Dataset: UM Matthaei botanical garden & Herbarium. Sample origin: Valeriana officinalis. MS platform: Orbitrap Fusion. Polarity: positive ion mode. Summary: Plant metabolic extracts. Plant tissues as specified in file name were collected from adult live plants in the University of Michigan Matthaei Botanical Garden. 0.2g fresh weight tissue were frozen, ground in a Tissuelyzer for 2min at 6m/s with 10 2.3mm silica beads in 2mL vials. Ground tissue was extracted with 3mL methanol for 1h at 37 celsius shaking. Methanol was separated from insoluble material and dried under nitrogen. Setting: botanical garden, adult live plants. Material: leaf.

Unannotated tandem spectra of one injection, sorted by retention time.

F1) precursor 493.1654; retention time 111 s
{"masses": [134.0325, 250.0795, 266.0751, 279.9090, 307.8322, 374.9361],
 "heights": [0.808, 1.000, 0.460, 0.052, 0.049, 0.049]}

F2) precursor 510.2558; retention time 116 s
{"masses": [86.0969, 132.1019, 171.1014, 181.0858, 197.0807, 199.0964, 215.0912, 217.1069, 233.1017],
 "heights": [0.353, 1.000, 0.048, 0.057, 0.183, 0.053, 0.046, 0.135, 0.111]}

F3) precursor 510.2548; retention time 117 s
{"masses": [86.0969, 132.1019, 181.0861, 197.0808, 199.0965, 215.0922, 217.1068, 233.1017],
 "heights": [0.307, 1.000, 0.065, 0.122, 0.068, 0.042, 0.113, 0.075]}

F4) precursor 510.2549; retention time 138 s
{"masses": [86.0969, 132.1019, 163.0751, 171.1013, 181.0858, 197.0807, 199.0965, 215.0912, 217.1069, 233.1018],
 "heights": [0.353, 1.000, 0.035, 0.058, 0.052, 0.159, 0.053, 0.038, 0.134, 0.094]}

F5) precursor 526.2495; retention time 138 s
{"masses": [63.0898, 86.0970, 132.1019, 151.0757, 179.0703, 197.0805, 204.0404, 215.0918, 233.1012, 465.2223],
 "heights": [0.038, 0.317, 1.000, 0.041, 0.048, 0.073, 0.042, 0.039, 0.233, 0.039]}

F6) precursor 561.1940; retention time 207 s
{"masses": [82.9144, 110.8479, 135.1113, 175.0366, 202.0600, 309.0964, 351.1053, 399.1406, 561.1860],
 "heights": [0.016, 0.013, 0.010, 0.012, 0.021, 0.013, 0.019, 0.114, 1.000]}

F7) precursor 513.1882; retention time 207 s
{"masses": [215.8681, 226.0697, 267.1314, 267.1598, 316.1068, 317.1139, 335.1911, 513.1885],
 "heights": [0.023, 0.022, 0.719, 0.037, 0.069, 0.435, 0.029, 1.000]}

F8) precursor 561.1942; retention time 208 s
{"masses": [219.1637, 335.0957, 351.1060, 365.1198, 399.1412, 561.1930],
 "heights": [0.010, 0.036, 0.023, 0.014, 0.108, 1.000]}

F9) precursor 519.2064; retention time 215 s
{"masses": [127.0367, 131.0491, 141.0525, 163.0752, 171.0266, 299.0629, 317.0867, 333.0784, 501.1941, 519.2037],
 "heights": [0.106, 0.340, 0.116, 0.195, 0.184, 0.193, 0.237, 0.201, 0.229, 1.000]}

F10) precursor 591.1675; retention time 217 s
{"masses": [185.0419, 205.0467, 249.0520, 267.0627, 275.0892, 321.0582, 385.1261, 429.1124, 591.1655],
 "heights": [0.056, 0.021, 0.133, 0.103, 0.022, 0.174, 0.024, 0.631, 1.000]}

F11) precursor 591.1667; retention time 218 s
{"masses": [185.0420, 205.0472, 249.0521, 267.0624, 321.0589, 381.1165, 385.1229, 395.1288, 429.1105, 591.1708],
 "heights": [0.051, 0.024, 0.110, 0.091, 0.134, 0.020, 0.026, 0.022, 0.562, 1.000]}

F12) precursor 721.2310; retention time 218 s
{"masses": [136.1557, 137.8168, 155.9378, 195.2394, 246.8116, 418.4317, 452.1811, 461.0154, 559.1842, 721.2296],
 "heights": [0.056, 0.057, 0.056, 0.062, 0.055, 0.070, 0.078, 0.058, 0.083, 1.000]}

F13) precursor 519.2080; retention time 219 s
{"masses": [131.0492, 137.0600, 163.0753, 207.1382, 299.0614, 317.0851, 333.0775, 335.0950, 471.1837, 519.2045],
 "heights": [0.215, 0.043, 0.102, 0.037, 0.081, 0.037, 0.050, 0.060, 1.000, 0.494]}

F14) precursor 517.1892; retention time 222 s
{"masses": [203.0530, 235.0572, 309.0946, 349.0890, 367.0976, 379.0999, 397.1103, 415.1205, 517.1880],
 "heights": [0.051, 0.045, 0.087, 0.493, 0.030, 0.229, 0.667, 0.747, 1.000]}

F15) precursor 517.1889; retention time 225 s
{"masses": [54.9732, 85.0785, 203.0524, 235.0587, 309.0944, 349.0900, 379.0993, 397.1100, 415.1208, 517.1866],
 "heights": [0.026, 0.026, 0.039, 0.043, 0.059, 0.257, 0.116, 0.476, 0.541, 1.000]}

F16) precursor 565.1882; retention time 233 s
{"masses": [131.0492, 137.0598, 163.0753, 167.0697, 181.0495, 191.0695, 223.0963, 251.0912, 289.1071, 403.1380],
 "heights": [0.119, 0.266, 0.244, 0.156, 0.332, 0.200, 0.158, 1.000, 0.308, 0.832]}

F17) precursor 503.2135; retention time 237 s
{"masses": [137.0596, 141.0522, 163.0753, 171.0263, 289.0891, 317.0841, 333.0788, 335.0945, 485.1988, 503.2073],
 "heights": [0.046, 0.042, 0.075, 0.059, 0.086, 0.075, 0.142, 0.175, 0.098, 1.000]}

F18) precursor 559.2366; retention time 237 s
{"masses": [317.0841, 333.0791, 335.0946, 391.1208, 457.1677, 485.1631, 501.1947, 541.2253, 542.2338, 559.2433],
 "heights": [0.043, 0.229, 0.382, 0.054, 0.103, 0.165, 0.055, 0.703, 0.129, 1.000]}

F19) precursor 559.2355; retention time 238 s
{"masses": [317.0840, 333.0790, 335.0946, 391.1199, 457.1673, 485.1626, 501.1954, 503.1729, 541.2253, 542.2334],
 "heights": [0.060, 0.303, 0.572, 0.071, 0.197, 0.293, 0.045, 0.042, 1.000, 0.280]}

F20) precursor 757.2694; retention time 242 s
{"masses": [136.0756, 287.0555, 335.4022, 360.1935, 449.1080, 595.2139, 613.7117, 670.6998, 746.2103, 757.2672],
 "heights": [0.115, 0.163, 0.088, 0.119, 0.215, 0.247, 0.093, 0.085, 0.118, 1.000]}

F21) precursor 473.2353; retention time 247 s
{"masses": [57.0471, 86.0969, 119.0488, 147.0441, 307.1220, 339.1414, 473.2345],
 "heights": [0.019, 0.029, 0.025, 0.315, 0.109, 0.305, 1.000]}

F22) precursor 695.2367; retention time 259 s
{"masses": [395.0812, 399.1257, 413.0897, 557.1476, 575.1571, 593.1686, 695.2357],
 "heights": [0.043, 0.071, 0.032, 0.096, 0.155, 1.000, 0.212]}

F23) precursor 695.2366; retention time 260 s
{"masses": [147.0443, 381.1154, 395.0809, 399.1265, 557.1488, 575.1577, 593.1686, 695.2364],
 "heights": [0.060, 0.034, 0.042, 0.061, 0.101, 0.161, 1.000, 0.222]}

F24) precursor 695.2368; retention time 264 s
{"masses": [163.0750, 181.0855, 395.0790, 399.1259, 557.1476, 575.1581, 593.1685, 695.2363],
 "heights": [0.045, 0.040, 0.068, 0.131, 0.103, 0.203, 1.000, 0.417]}

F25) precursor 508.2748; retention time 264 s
{"masses": [133.0649, 135.0805, 147.0651, 151.0755, 161.0595, 163.0753, 179.0701, 181.0860, 197.0808, 242.1386],
 "heights": [0.075, 0.106, 0.108, 0.082, 0.100, 0.217, 0.162, 0.174, 1.000, 0.126]}

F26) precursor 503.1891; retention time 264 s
{"masses": [137.0597, 151.1117, 163.0752, 175.0753, 191.1430, 209.1534, 311.1276, 317.0841, 323.1281, 371.2062],
 "heights": [0.177, 0.061, 0.050, 0.077, 0.060, 1.000, 0.114, 0.054, 0.061, 0.108]}

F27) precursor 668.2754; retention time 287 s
{"masses": [107.0858, 135.0804, 163.0752, 181.0858],
 "heights": [0.031, 0.101, 0.249, 1.000]}

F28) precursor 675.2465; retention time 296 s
{"masses": [361.0737, 377.0676, 379.0854, 541.1525, 559.1630, 675.2448],
 "heights": [0.076, 0.042, 0.052, 0.128, 1.000, 0.164]}

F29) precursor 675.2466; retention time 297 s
{"masses": [361.0740, 377.0687, 379.0850, 541.1520, 559.1631, 675.2455],
 "heights": [0.076, 0.038, 0.052, 0.165, 1.000, 0.178]}

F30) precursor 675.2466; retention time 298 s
{"masses": [361.0735, 379.0852, 541.1511, 559.1629, 675.2445],
 "heights": [0.064, 0.041, 0.237, 1.000, 0.161]}

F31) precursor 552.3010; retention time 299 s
{"masses": [107.0858, 135.0803, 163.0753, 181.0858, 199.0963, 226.1439, 265.1429],
 "heights": [0.038, 0.100, 0.218, 1.000, 0.100, 0.135, 0.055]}

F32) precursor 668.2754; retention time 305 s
{"masses": [107.0858, 117.0699, 133.0646, 135.0805, 163.0753, 181.0859, 199.0963],
 "heights": [0.041, 0.038, 0.035, 0.119, 0.287, 1.000, 0.042]}

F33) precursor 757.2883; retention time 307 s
{"masses": [181.0847, 327.1434, 463.1003, 531.2201, 549.2307, 549.3160, 707.2516, 725.2629, 739.2792, 757.2881],
 "heights": [0.030, 0.028, 0.032, 0.162, 0.571, 0.027, 0.451, 0.041, 0.089, 1.000]}

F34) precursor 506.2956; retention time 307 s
{"masses": [135.0804, 163.0753, 181.0858, 199.0960, 226.1436, 279.1592, 390.2122],
 "heights": [0.083, 0.278, 1.000, 0.040, 0.118, 0.030, 0.043]}

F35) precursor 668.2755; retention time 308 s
{"masses": [107.0858, 117.0701, 133.0650, 135.0805, 163.0753, 181.0858, 199.0965],
 "heights": [0.052, 0.043, 0.034, 0.110, 0.225, 1.000, 0.064]}

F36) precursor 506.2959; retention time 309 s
{"masses": [107.0860, 117.0700, 135.0804, 163.0753, 181.0859, 199.0963, 226.1437, 279.1589],
 "heights": [0.034, 0.033, 0.101, 0.209, 1.000, 0.073, 0.159, 0.054]}

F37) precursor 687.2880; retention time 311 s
{"masses": [123.1169, 151.1117, 165.0910, 169.1222, 187.1329, 201.1120, 211.0963, 327.1435, 345.1541, 571.1631],
 "heights": [0.302, 0.101, 0.074, 0.214, 0.090, 0.064, 0.043, 0.600, 0.046, 1.000]}

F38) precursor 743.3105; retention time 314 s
{"masses": [123.1172, 163.0755, 181.0856, 549.2305, 551.2493, 553.2606, 581.2564, 684.7820, 711.2807, 743.3076],
 "heights": [0.040, 0.035, 0.024, 0.041, 0.026, 0.136, 0.023, 0.018, 0.106, 1.000]}

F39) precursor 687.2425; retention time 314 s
{"masses": [123.1169, 151.1117, 165.0910, 169.1223, 187.1328, 201.1120, 211.0963, 327.1435, 571.1631, 687.2465],
 "heights": [0.290, 0.112, 0.073, 0.214, 0.071, 0.059, 0.052, 0.584, 1.000, 0.449]}

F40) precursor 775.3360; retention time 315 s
{"masses": [62.0828, 147.0809, 181.0869, 339.2563, 387.1425, 553.2610, 693.2756, 711.2820, 743.3032, 775.3378],
 "heights": [0.053, 0.063, 0.075, 0.062, 0.068, 0.558, 0.083, 1.000, 0.139, 0.845]}

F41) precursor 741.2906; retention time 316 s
{"masses": [123.1170, 165.0914, 169.1219, 201.1123, 327.1443, 328.1460, 531.2189, 551.2461, 709.2689, 741.2930],
 "heights": [0.106, 0.045, 0.076, 0.049, 0.069, 0.070, 0.038, 0.447, 0.039, 1.000]}

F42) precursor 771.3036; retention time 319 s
{"masses": [464.1642, 531.2200, 549.2304, 617.2203, 707.2513, 739.2775, 771.3041],
 "heights": [0.049, 0.352, 0.416, 0.037, 1.000, 0.101, 0.436]}

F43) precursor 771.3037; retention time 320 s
{"masses": [464.1645, 531.2200, 549.2308, 617.2203, 707.2513, 739.2752, 771.3041],
 "heights": [0.033, 0.363, 0.357, 0.049, 1.000, 0.101, 0.431]}

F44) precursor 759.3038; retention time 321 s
{"masses": [163.0750, 431.9868, 551.2462, 569.2584, 581.2570, 583.2729, 709.2676, 727.2748, 741.2911, 759.3039],
 "heights": [0.026, 0.014, 0.444, 0.032, 0.023, 0.032, 0.153, 0.031, 0.066, 1.000]}

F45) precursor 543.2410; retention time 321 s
{"masses": [181.0101, 183.0258, 203.0676, 363.1046, 395.1312, 427.1568, 479.1886, 543.2395],
 "heights": [0.035, 0.036, 0.046, 1.000, 0.069, 0.490, 0.231, 0.247]}

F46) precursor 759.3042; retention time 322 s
{"masses": [97.0288, 551.2462, 569.2560, 581.2562, 583.2691, 595.2399, 709.2665, 727.2745, 741.2922, 759.3036],
 "heights": [0.019, 0.500, 0.041, 0.038, 0.028, 0.028, 0.148, 0.030, 0.083, 1.000]}

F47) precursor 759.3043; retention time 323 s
{"masses": [551.2460, 569.2573, 583.2789, 683.2878, 695.2896, 709.2667, 727.2823, 741.2957, 747.2885, 759.3038],
 "heights": [0.419, 0.045, 0.020, 0.020, 0.027, 0.131, 0.031, 0.058, 0.026, 1.000]}

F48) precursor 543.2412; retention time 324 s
{"masses": [183.0265, 221.0783, 363.1048, 395.1309, 427.1575, 441.1361, 479.1888, 543.2421],
 "heights": [0.049, 0.073, 1.000, 0.097, 0.281, 0.057, 0.460, 0.306]}

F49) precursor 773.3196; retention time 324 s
{"masses": [78.0182, 172.1012, 181.0847, 386.6608, 551.2443, 581.2570, 636.9821, 709.2654, 741.2892, 773.3206],
 "heights": [0.033, 0.036, 0.038, 0.034, 0.264, 0.064, 0.035, 0.237, 0.190, 1.000]}

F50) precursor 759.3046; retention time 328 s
{"masses": [97.0288, 163.0752, 199.0296, 339.9931, 551.2460, 569.2632, 709.2689, 727.2742, 741.2919, 759.3035],
 "heights": [0.026, 0.051, 0.024, 0.024, 0.384, 0.025, 0.110, 0.032, 0.059, 1.000]}

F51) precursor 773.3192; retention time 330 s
{"masses": [533.2352, 551.2463, 579.2419, 595.2344, 691.2607, 709.2673, 741.2938, 773.3198],
 "heights": [0.037, 0.723, 0.038, 0.032, 0.052, 1.000, 0.142, 0.597]}

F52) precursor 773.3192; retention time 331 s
{"masses": [551.2461, 579.2436, 595.2363, 635.2358, 691.2600, 695.5806, 709.2671, 741.2933, 747.7059, 773.3191],
 "heights": [0.788, 0.033, 0.045, 0.035, 0.034, 0.030, 1.000, 0.153, 0.036, 0.689]}

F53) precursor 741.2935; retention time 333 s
{"masses": [123.1168, 181.0861, 551.2458, 581.2601, 709.2668, 741.2933],
 "heights": [0.015, 0.019, 0.426, 0.019, 0.108, 1.000]}

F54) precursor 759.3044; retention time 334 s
{"masses": [79.9035, 163.0752, 524.5234, 551.2471, 569.2601, 602.7368, 680.1199, 709.2711, 741.2823, 759.3041],
 "heights": [0.031, 0.051, 0.036, 0.723, 0.070, 0.032, 0.036, 0.182, 0.039, 1.000]}

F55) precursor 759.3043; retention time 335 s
{"masses": [163.0752, 334.9375, 532.4850, 551.2467, 569.2555, 709.2690, 715.0823, 727.2711, 741.2931, 759.3038],
 "heights": [0.077, 0.031, 0.030, 0.615, 0.034, 0.208, 0.030, 0.057, 0.049, 1.000]}

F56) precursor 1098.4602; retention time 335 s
{"masses": [97.0287, 107.0858, 135.0804, 161.0442, 163.0752, 181.0858, 239.0540, 257.0660, 303.0710, 323.1125],
 "heights": [0.092, 0.047, 0.181, 0.061, 0.714, 1.000, 0.089, 0.067, 0.059, 0.052]}

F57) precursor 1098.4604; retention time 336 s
{"masses": [97.0289, 135.0804, 161.0441, 163.0752, 181.0858, 199.0966, 239.0544, 257.0652, 303.0710, 323.1131],
 "heights": [0.168, 0.188, 0.093, 0.779, 1.000, 0.068, 0.079, 0.070, 0.063, 0.063]}

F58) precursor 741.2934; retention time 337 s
{"masses": [391.2105, 551.2463, 709.2695, 723.2808, 741.2932],
 "heights": [0.025, 0.696, 0.120, 0.025, 1.000]}

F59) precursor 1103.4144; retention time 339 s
{"masses": [541.1535, 701.1939, 717.1843, 719.1978, 899.2779, 1001.3464, 1103.4146],
 "heights": [0.063, 0.054, 0.068, 0.041, 1.000, 0.407, 0.331]}

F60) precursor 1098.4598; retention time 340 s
{"masses": [97.0287, 135.0804, 161.0444, 163.0752, 181.0858, 199.0959, 239.0550, 257.0645, 259.0968, 303.0705],
 "heights": [0.172, 0.212, 0.095, 0.969, 1.000, 0.059, 0.068, 0.071, 0.056, 0.069]}

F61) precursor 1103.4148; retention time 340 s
{"masses": [541.1514, 701.1884, 717.1841, 719.1961, 899.2780, 1001.3440, 1103.4149],
 "heights": [0.071, 0.099, 0.058, 0.069, 1.000, 0.451, 0.354]}

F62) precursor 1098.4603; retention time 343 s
{"masses": [97.0288, 133.0651, 135.0806, 161.0443, 163.0753, 181.0858, 182.0893, 199.0962, 323.1131, 361.1645],
 "heights": [0.128, 0.085, 0.154, 0.070, 0.647, 1.000, 0.060, 0.068, 0.066, 0.073]}

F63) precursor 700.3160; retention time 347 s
{"masses": [93.0339, 149.0597, 153.0909, 161.0596, 177.0546, 181.0858, 191.0701, 193.0859, 209.0807, 293.1385],
 "heights": [0.038, 0.109, 0.051, 0.233, 0.184, 0.197, 0.235, 0.266, 1.000, 0.059]}

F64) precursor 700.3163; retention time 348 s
{"masses": [149.0597, 153.0905, 161.0596, 163.0753, 177.0544, 181.0858, 191.0702, 193.0858, 209.0807, 293.1383],
 "heights": [0.117, 0.054, 0.232, 0.091, 0.182, 0.254, 0.273, 0.266, 1.000, 0.053]}

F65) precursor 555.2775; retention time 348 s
{"masses": [145.0648, 163.0755, 181.0860, 333.0789, 335.0945, 375.2509, 379.0997, 453.1732, 555.2729],
 "heights": [0.018, 0.022, 0.022, 0.586, 0.281, 0.043, 0.088, 0.240, 1.000]}

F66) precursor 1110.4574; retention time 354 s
{"masses": [97.0288, 107.0857, 117.0703, 135.0804, 163.0752, 181.0858, 195.0649, 199.0963, 301.0552, 675.1772],
 "heights": [0.042, 0.035, 0.052, 0.133, 0.393, 1.000, 0.048, 0.054, 0.037, 0.033]}

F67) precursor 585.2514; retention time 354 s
{"masses": [317.0835, 333.0787, 335.0944, 483.1834, 585.2502],
 "heights": [0.037, 0.252, 0.031, 1.000, 0.552]}

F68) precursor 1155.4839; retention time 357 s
{"masses": [163.0755, 551.2453, 709.2710, 747.5612, 871.3145, 1035.4121, 1053.4136, 1155.4811],
 "heights": [0.024, 0.203, 0.056, 0.023, 0.092, 0.023, 0.723, 1.000]}

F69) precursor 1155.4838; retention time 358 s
{"masses": [102.0237, 163.0750, 174.0438, 551.2436, 592.9087, 624.6659, 709.2655, 871.3202, 1053.4166, 1155.4824],
 "heights": [0.024, 0.039, 0.026, 0.252, 0.025, 0.026, 0.104, 0.066, 0.739, 1.000]}

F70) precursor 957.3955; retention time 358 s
{"masses": [85.0292, 163.0750, 181.0870, 363.1042, 381.1154, 571.1657, 573.1764, 753.2565, 855.3268, 957.3933],
 "heights": [0.075, 0.121, 0.075, 0.187, 0.172, 0.085, 0.075, 1.000, 0.511, 0.338]}

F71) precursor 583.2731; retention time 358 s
{"masses": [55.0587, 82.9069, 140.8972, 163.0735, 265.9929, 391.2089, 551.2457, 583.2723],
 "heights": [0.009, 0.016, 0.013, 0.020, 0.012, 0.194, 0.218, 1.000]}

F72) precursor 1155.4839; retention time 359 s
{"masses": [163.0760, 181.0858, 551.2470, 709.2685, 1053.4159, 1155.4821],
 "heights": [0.032, 0.041, 0.199, 0.048, 0.423, 1.000]}

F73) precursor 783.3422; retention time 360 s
{"masses": [56.8930, 163.0749, 181.0859, 223.7689, 247.2947, 287.3435, 551.2460, 709.2653, 746.2232, 783.3370],
 "heights": [0.051, 0.092, 0.095, 0.061, 0.073, 0.067, 0.138, 0.335, 0.075, 1.000]}

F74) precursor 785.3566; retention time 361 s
{"masses": [138.8152, 153.0789, 410.0576, 553.2615, 623.3051, 704.2709, 711.2817, 785.3560],
 "heights": [0.015, 0.015, 0.015, 0.119, 0.028, 0.016, 0.105, 1.000]}

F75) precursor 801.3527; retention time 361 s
{"masses": [163.0745, 391.2124, 551.2457, 609.2479, 709.2687, 727.2773, 746.1804, 783.3353, 801.3509],
 "heights": [0.031, 0.032, 1.000, 0.033, 0.309, 0.118, 0.044, 0.044, 0.847]}

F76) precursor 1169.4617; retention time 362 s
{"masses": [209.9223, 443.3183, 465.4044, 511.5836, 551.2461, 709.2708, 885.3044, 887.3048, 1067.3939, 1169.4628],
 "heights": [0.032, 0.031, 0.033, 0.035, 0.333, 0.076, 0.047, 0.054, 0.666, 1.000]}

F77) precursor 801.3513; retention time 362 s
{"masses": [181.0854, 551.2460, 709.2648, 727.2803, 783.3417, 801.3504],
 "heights": [0.036, 1.000, 0.298, 0.086, 0.049, 0.968]}

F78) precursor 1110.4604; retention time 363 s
{"masses": [97.0287, 107.0857, 117.0703, 135.0808, 139.0748, 163.0753, 181.0858, 199.0963],
 "heights": [0.032, 0.039, 0.038, 0.110, 0.035, 0.361, 1.000, 0.049]}

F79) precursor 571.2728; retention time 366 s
{"masses": [181.0108, 183.0267, 203.0681, 221.0783, 363.1046, 437.1787, 465.1731, 469.2045, 571.2723],
 "heights": [0.037, 0.039, 0.047, 0.030, 1.000, 0.052, 0.217, 0.366, 0.221]}

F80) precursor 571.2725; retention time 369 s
{"masses": [181.0110, 183.0268, 203.0677, 221.0786, 363.1046, 437.1771, 465.1731, 469.2047, 571.2714],
 "heights": [0.041, 0.030, 0.043, 0.031, 1.000, 0.054, 0.237, 0.355, 0.257]}

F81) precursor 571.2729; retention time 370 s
{"masses": [183.0264, 221.0784, 363.1046, 437.1784, 465.1729, 469.2051, 571.2719],
 "heights": [0.048, 0.071, 1.000, 0.065, 0.406, 0.224, 0.259]}

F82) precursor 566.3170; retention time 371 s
{"masses": [107.0858, 117.0700, 133.0648, 135.0805, 163.0752, 181.0858, 184.0732, 198.1122, 199.0964, 265.1432],
 "heights": [0.046, 0.033, 0.051, 0.121, 0.246, 1.000, 0.066, 0.051, 0.141, 0.051]}

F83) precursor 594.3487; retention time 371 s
{"masses": [107.0855, 117.0701, 133.0650, 135.0804, 163.0753, 181.0858, 199.0967, 226.1437, 265.1437, 323.1124],
 "heights": [0.044, 0.033, 0.040, 0.114, 0.211, 1.000, 0.095, 0.155, 0.078, 0.032]}

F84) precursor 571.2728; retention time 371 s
{"masses": [183.0265, 221.0783, 363.1046, 437.1780, 465.1730, 469.2045, 571.2724],
 "heights": [0.047, 0.068, 1.000, 0.068, 0.473, 0.210, 0.224]}

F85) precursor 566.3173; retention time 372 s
{"masses": [107.0856, 117.0698, 133.0648, 135.0804, 163.0753, 181.0858, 198.1126, 199.0961, 265.1427],
 "heights": [0.056, 0.040, 0.042, 0.134, 0.247, 1.000, 0.049, 0.127, 0.046]}

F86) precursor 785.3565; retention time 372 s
{"masses": [103.8708, 109.9232, 551.2448, 552.5081, 701.2067, 711.2806, 785.3545],
 "heights": [0.046, 0.042, 0.192, 0.057, 0.063, 0.699, 1.000]}

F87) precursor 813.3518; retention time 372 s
{"masses": [165.0915, 218.1701, 286.8598, 469.2883, 531.2216, 549.2285, 707.2510, 739.2797, 781.3192, 813.3540],
 "heights": [0.042, 0.037, 0.042, 0.043, 0.396, 0.388, 1.000, 0.071, 0.064, 0.324]}

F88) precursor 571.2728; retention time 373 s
{"masses": [183.0265, 221.0790, 363.1047, 395.1317, 437.1758, 465.1728, 469.2047, 571.2722],
 "heights": [0.040, 0.046, 1.000, 0.041, 0.036, 0.345, 0.314, 0.620]}

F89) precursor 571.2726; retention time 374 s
{"masses": [181.0105, 183.0264, 203.0676, 363.1046, 395.1305, 465.1729, 469.2042, 571.2724],
 "heights": [0.031, 0.038, 0.049, 1.000, 0.069, 0.270, 0.332, 0.231]}

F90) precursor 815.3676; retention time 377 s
{"masses": [58.9395, 152.1733, 413.7572, 551.2454, 583.2806, 623.2969, 674.1733, 783.3412, 815.3641],
 "heights": [0.052, 0.062, 0.082, 0.195, 0.087, 0.080, 0.083, 0.256, 1.000]}

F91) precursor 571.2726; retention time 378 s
{"masses": [52.0700, 120.9221, 183.0269, 200.0364, 209.9575, 307.2208, 363.1060, 465.1724, 469.2042, 571.2718],
 "heights": [0.044, 0.053, 0.047, 0.054, 0.045, 0.059, 0.344, 0.074, 0.145, 1.000]}

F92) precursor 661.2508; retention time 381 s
{"masses": [82.9193, 175.0890, 431.1723, 472.1742, 549.1511, 573.4062, 590.2338, 618.2315, 619.2404, 661.2510],
 "heights": [0.065, 0.064, 0.153, 0.136, 0.072, 0.074, 0.088, 0.984, 0.608, 1.000]}

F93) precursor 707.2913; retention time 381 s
{"masses": [97.1317, 205.0480, 318.1437, 331.1520, 381.1161, 395.1316, 433.2307, 545.2362, 670.6048, 707.2861],
 "heights": [0.043, 0.067, 0.081, 0.057, 0.099, 0.115, 0.052, 0.290, 0.079, 1.000]}

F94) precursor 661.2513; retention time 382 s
{"masses": [163.0757, 490.1795, 556.2068, 559.2152, 587.2139, 618.2319, 619.2384, 661.2462],
 "heights": [0.058, 0.038, 0.040, 0.099, 0.068, 0.112, 1.000, 0.532]}

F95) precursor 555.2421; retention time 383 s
{"masses": [143.0313, 163.0755, 221.0778, 255.0833, 271.0794, 273.0939, 323.1103, 439.1927, 453.1725, 555.2347],
 "heights": [0.133, 0.071, 0.064, 0.185, 0.097, 0.463, 0.079, 0.145, 1.000, 0.219]}

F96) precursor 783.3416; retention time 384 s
{"masses": [287.2059, 433.9076, 489.5313, 551.2465, 709.2657, 783.3379],
 "heights": [0.085, 0.071, 0.081, 0.346, 0.219, 1.000]}

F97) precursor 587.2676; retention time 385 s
{"masses": [293.1721, 317.0838, 587.2673],
 "heights": [0.772, 0.638, 1.000]}

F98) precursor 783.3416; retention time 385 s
{"masses": [143.8245, 367.1347, 549.2308, 551.2462, 623.2939, 709.2669, 746.2420, 783.3400],
 "heights": [0.012, 0.025, 0.020, 0.251, 0.014, 0.396, 0.019, 1.000]}

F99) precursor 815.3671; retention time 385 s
{"masses": [388.3380, 549.4018, 551.2460, 579.2385, 637.2534, 691.2515, 709.2667, 741.2925, 783.3314, 815.3655],
 "heights": [0.040, 0.043, 0.847, 0.064, 0.047, 0.049, 1.000, 0.078, 0.042, 0.494]}

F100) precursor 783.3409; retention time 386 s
{"masses": [549.2307, 551.2460, 574.7637, 637.2542, 709.2667, 783.3398],
 "heights": [0.021, 0.222, 0.013, 0.013, 0.387, 1.000]}
